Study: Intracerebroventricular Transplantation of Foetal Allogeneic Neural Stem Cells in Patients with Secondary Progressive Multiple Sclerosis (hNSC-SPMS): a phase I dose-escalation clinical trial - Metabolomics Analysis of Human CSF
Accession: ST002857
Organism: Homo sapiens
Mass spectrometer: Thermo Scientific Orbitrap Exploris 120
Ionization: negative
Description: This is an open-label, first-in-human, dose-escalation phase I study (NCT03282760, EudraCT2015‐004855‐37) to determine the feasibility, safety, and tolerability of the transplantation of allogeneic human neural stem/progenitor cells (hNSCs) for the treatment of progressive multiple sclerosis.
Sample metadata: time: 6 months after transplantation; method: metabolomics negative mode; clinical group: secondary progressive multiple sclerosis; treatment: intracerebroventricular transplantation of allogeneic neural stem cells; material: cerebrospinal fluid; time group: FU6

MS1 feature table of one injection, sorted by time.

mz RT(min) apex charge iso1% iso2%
277.1809 2.20 3.1e5 - - -
405.3043 2.20 2.8e5 - - -
409.1361 2.20 2.8e5 - - -
487.0168 2.20 2.0e5 - - -
352.2015 2.20 1.9e5 - - -
334.1373 2.20 1.8e5 - - -
367.0470 2.20 1.6e5 - - -
445.1124 2.20 1.3e5 - - -
745.1374 2.20 1.3e5 - - -
507.1214 2.20 1.1e5 - - -
523.1340 2.20 9.9e4 - - -
585.5284 2.20 8.0e4 - - -
255.2330 2.20 1.4e6 - - -
453.2709 2.20 1.4e6 - - -
468.2900 2.20 1.3e6 - - -
411.1696 2.20 6.6e5 - - -
417.3221 2.20 4.9e5 - - -
803.1058 2.20 4.1e5 1 71 -
253.1809 2.20 3.3e5 - - -
225.0318 2.20 3.0e5 - - -
520.3934 2.20 2.9e5 - - -
446.2419 2.20 2.6e5 - - -
535.4031 2.20 1.8e5 - - -
387.1250 2.20 1.8e5 - - -
671.1727 2.20 1.7e5 - - -
423.3056 2.20 1.7e5 - - -
404.2919 2.20 1.5e5 - - -
817.1576 2.20 1.1e5 - - -
466.3101 2.20 9.5e4 - - -
214.8328 2.20 9.0e4 - - -
457.2117 2.20 6.7e4 - - -
161.0458 2.21 1.1e6 - - -
247.0438 2.21 3.8e5 - - -
315.0215 2.21 3.2e5 - - -
479.1180 2.21 1.8e5 - - -
158.9102 2.21 1.6e5 - - -
160.0377 2.21 1.3e5 - - -
597.0828 2.21 9.8e4 - - -
389.0943 2.21 1.5e6 1 19 14
417.3406 2.21 9.8e5 - - -
313.2384 2.21 6.9e5 - - -
375.0786 2.21 6.8e5 - - -
377.2903 2.21 4.5e5 1 30 -
441.0480 2.21 2.0e5 - - -
357.2466 2.21 1.7e5 - - -
368.2187 2.21 1.4e5 - - -
121.9440 2.21 1.2e5 - - -
822.5784 2.21 1.1e5 - - -
118.0160 2.21 9.8e4 - - -
327.2178 2.22 1.0e6 - - -
895.1549 2.22 6.1e5 1 53 -
269.2122 2.22 2.3e5 - - -
393.1045 2.22 2.1e5 - - -
215.0328 2.22 1.7e5 - - -
112.9225 2.22 1.2e5 - - -
613.5594 2.22 1.2e5 - - -
939.1618 2.22 1.1e5 - - -
412.1698 2.22 1.0e5 - - -
455.2677 2.22 8.5e4 - - -
313.0965 2.22 1.0e6 - - -
311.0629 2.22 6.8e5 - - -
821.1162 2.22 2.8e5 1 66 50
403.3247 2.22 2.3e5 - - -
171.8316 2.22 1.7e5 - - -
545.2640 2.22 1.3e5 - - -
155.8656 2.22 1.2e5 - - -
277.0333 2.22 1.1e5 - - -
312.0625 2.22 1.1e5 - - -
859.0904 2.22 8.6e4 - - -
818.1578 2.22 7.0e4 - - -
391.0195 2.23 1.4e6 1 20 -
517.0461 2.23 1.4e6 1 29 47
431.0327 2.23 1.3e6 1 29 -
241.1809 2.23 7.5e5 - - -
463.0590 2.23 5.8e5 - - -
544.0651 2.23 3.5e5 - - -
92.9280 2.23 2.9e5 - - -
318.9798 2.23 2.6e5 - - -
377.0037 2.23 2.5e5 - - -
119.9470 2.23 2.5e5 - - -
426.1881 2.23 2.3e5 - - -
536.3809 2.23 2.2e5 - - -
279.1966 2.23 2.1e5 - - -
385.2600 2.23 1.9e5 - - -
427.1819 2.23 1.9e5 - - -
304.9642 2.23 1.8e5 - - -
451.2915 2.23 1.5e5 - - -
450.2963 2.23 1.5e5 - - -
344.1748 2.23 1.0e5 - - -
534.4094 2.23 1.0e6 - - -
311.2229 2.23 8.2e5 1 29 -
283.1551 2.23 7.2e5 - - -
403.2886 2.23 7.2e5 - - -
352.2066 2.23 5.9e5 - - -
418.3444 2.23 2.9e5 - - -
501.4164 2.23 2.6e5 1 40 -
284.9744 2.23 1.8e5 - - -
588.3418 2.23 1.6e5 - - -
343.2674 2.23 1.6e5 - - -
418.3256 2.23 1.5e5 - - -
372.2941 2.23 1.5e5 - - -
857.0924 2.23 1.4e5 - - -
121.0295 2.23 1.3e5 - - -
127.8973 2.23 1.3e5 - - -
522.1380 2.23 1.1e5 - - -
512.0387 2.23 1.0e5 - - -
653.3583 2.23 9.0e4 - - -
222.1248 2.23 9.0e4 - - -
519.3907 2.23 8.3e5 - - -
240.0229 2.23 7.8e5 - - -
405.2857 2.23 6.2e5 1 20 -
241.0200 2.23 4.7e5 - - -
225.1496 2.23 4.3e5 - - -
361.2781 2.23 2.5e5 - - -
433.0125 2.23 2.3e5 - - -
617.4823 2.23 2.0e5 - - -
275.0544 2.23 1.1e5 - - -
519.1033 2.23 9.8e4 - - -
341.1969 2.23 9.8e4 - - -
225.0076 2.24 1.1e6 - - -
136.8917 2.24 8.8e5 - - -
446.1705 2.24 7.6e5 - - -
435.0820 2.24 6.8e5 - - -
306.1967 2.24 6.8e5 - - -
319.1403 2.24 5.3e5 - - -
669.1749 2.24 4.7e5 1 53 -
135.8948 2.24 4.1e5 - - -
392.3173 2.24 2.9e5 - - -
216.8538 2.24 2.7e5 - - -
368.2656 2.24 2.5e5 - - -
161.9136 2.24 2.5e5 - - -
281.2486 2.24 2.2e5 - - -
201.9061 2.24 1.8e5 - - -
509.2611 2.24 1.7e5 - - -
387.2936 2.24 1.5e5 - - -
226.0072 2.24 1.4e5 - - -
647.1281 2.24 1.1e5 - - -
526.2027 2.24 1.1e5 - - -
445.2391 2.24 1.3e6 - - -
226.9869 2.24 1.3e6 - - -
389.0767 2.24 1.1e6 - - -
339.1789 2.24 9.8e5 - - -
893.1560 2.24 9.3e5 1 78 -
563.3805 2.24 8.1e5 - - -
444.2455 2.24 7.1e5 - - -
307.1944 2.24 6.7e5 1 15 -
449.2944 2.24 5.9e5 - - -
183.1390 2.24 5.5e5 - - -
473.3850 2.24 4.0e5 1 32 -
471.2638 2.24 3.3e5 - - -
342.1780 2.24 3.1e5 - - -
743.1391 2.24 3.1e5 - - -
805.1043 2.24 2.9e5 - - -
645.1304 2.24 2.6e5 - - -
931.1315 2.24 2.5e5 - - -
381.0295 2.24 2.4e5 - - -
507.0305 2.24 2.3e5 - - -
897.1529 2.24 2.0e5 - - -
241.2173 2.24 1.7e5 - - -
512.3616 2.24 1.6e5 - - -
534.3548 2.24 1.3e5 - - -
599.0603 2.25 1.4e6 - - -
243.1966 2.25 7.2e5 - - -
451.0229 2.25 3.4e5 1 31 24
577.0494 2.25 2.3e5 - - -
593.1226 2.25 1.7e5 - - -
301.0411 2.26 1.0e6 - - -
575.0697 2.26 5.7e5 - - -
225.0620 2.26 5.3e5 - - -
454.2741 2.26 3.7e5 - - -
125.8990 2.26 3.6e5 - - -
463.1125 2.26 2.0e5 - - -
230.9455 2.26 1.9e5 - - -
487.0172 2.26 1.2e6 - - -
379.2162 2.26 9.8e5 - - -
619.2832 2.26 6.5e5 - - -
302.9850 2.26 5.8e5 - - -
929.1324 2.26 5.6e5 - - -
577.0670 2.26 4.5e5 - - -
103.0400 2.26 3.6e5 - - -
224.8035 2.26 3.3e5 - - -
94.9251 2.26 3.2e5 - - -
561.0183 2.26 3.0e5 - - -
236.0964 2.26 2.3e5 - - -
123.9021 2.27 1.2e6 - - -
134.8661 2.27 1.1e6 - - -
528.0704 2.27 6.7e5 - - -
146.9659 2.27 3.4e5 - - -
312.1723 2.27 3.4e5 - - -
343.1710 2.27 1.2e6 - - -
248.0800 2.27 4.6e5 - - -
166.9937 2.27 3.8e5 - - -
275.0364 2.27 3.4e5 - - -
174.8872 2.27 2.3e5 - - -
325.1844 2.28 1.0e6 1 24 -
253.2172 2.28 2.7e5 - - -
479.1082 2.28 6.0e5 - - -
155.0017 2.28 4.6e5 - - -
503.0680 2.28 4.5e5 - - -
119.9470 2.28 2.7e5 - - -
